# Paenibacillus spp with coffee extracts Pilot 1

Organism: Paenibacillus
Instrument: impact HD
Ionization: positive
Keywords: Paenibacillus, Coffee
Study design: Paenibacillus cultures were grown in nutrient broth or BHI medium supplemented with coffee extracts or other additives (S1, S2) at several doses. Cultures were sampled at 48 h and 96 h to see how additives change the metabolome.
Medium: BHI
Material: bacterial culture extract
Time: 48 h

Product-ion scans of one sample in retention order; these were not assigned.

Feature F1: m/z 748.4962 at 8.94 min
- 746.516 [69]
- 746.181 [145]
- 745.849 [362]
- 745.515 [772]
- 745.180 [1000]
- 744.845 [660]
- 744.507 [46]
- 726.834 [105]
- 726.500 [278]
- 726.167 [494]
- 725.833 [790]
- 725.497 [744]
- 685.438 [83]

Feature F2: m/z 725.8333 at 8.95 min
- 725.832 [1000]
- 687.444 [55]
- 686.441 [243]
- 685.437 [516]

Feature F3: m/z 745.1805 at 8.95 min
- 745.180 [1000]
- 741.509 [27]
- 727.167 [42]
- 726.833 [53]
- 726.500 [182]
- 726.166 [313]
- 725.833 [574]
- 725.498 [608]
- 724.837 [20]

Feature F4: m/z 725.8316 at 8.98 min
- 725.832 [1000]
- 687.446 [49]
- 686.441 [212]
- 685.437 [449]

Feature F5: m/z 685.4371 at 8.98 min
- 685.437 [1000]
- 662.119 [9]
- 661.780 [6]
- 661.452 [11]

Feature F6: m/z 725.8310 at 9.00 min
- 725.830 [1000]
- 687.444 [46]
- 686.439 [198]
- 685.437 [396]

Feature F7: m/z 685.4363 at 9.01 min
- 685.436 [1000]
- 662.117 [11]
- 661.781 [11]
- 661.444 [7]

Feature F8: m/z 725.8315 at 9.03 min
- 725.832 [1000]
- 687.441 [36]
- 686.439 [210]
- 685.437 [412]

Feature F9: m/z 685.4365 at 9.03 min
- 685.437 [1000]
- 661.780 [9]
- 661.451 [10]

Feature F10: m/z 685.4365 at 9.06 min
- 685.436 [1000]
- 661.786 [21]
- 661.444 [17]
- 519.256 [6]
- 104.960 [6]

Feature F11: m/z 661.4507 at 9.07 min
- 661.448 [1000]
- 659.446 [28]
- 659.370 [32]
- 658.112 [64]
- 657.783 [31]
- 592.496 [62]
- 591.496 [150]
- 551.323 [28]
- 519.249 [28]
- 353.956 [26]
- 311.284 [26]
- 268.980 [26]
- 254.966 [70]
- 240.949 [94]
- 228.965 [34]
- 226.930 [31]
- 215.150 [28]
- 186.973 [47]
- 172.957 [59]
- 158.938 [41]
- 104.959 [47]
- 90.942 [37]

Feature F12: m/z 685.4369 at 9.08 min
- 685.436 [1000]
- 683.428 [7]
- 681.807 [5]
- 661.783 [14]
- 661.447 [13]
- 615.584 [5]
- 519.257 [13]
- 186.974 [7]
- 172.956 [5]
- 104.960 [7]
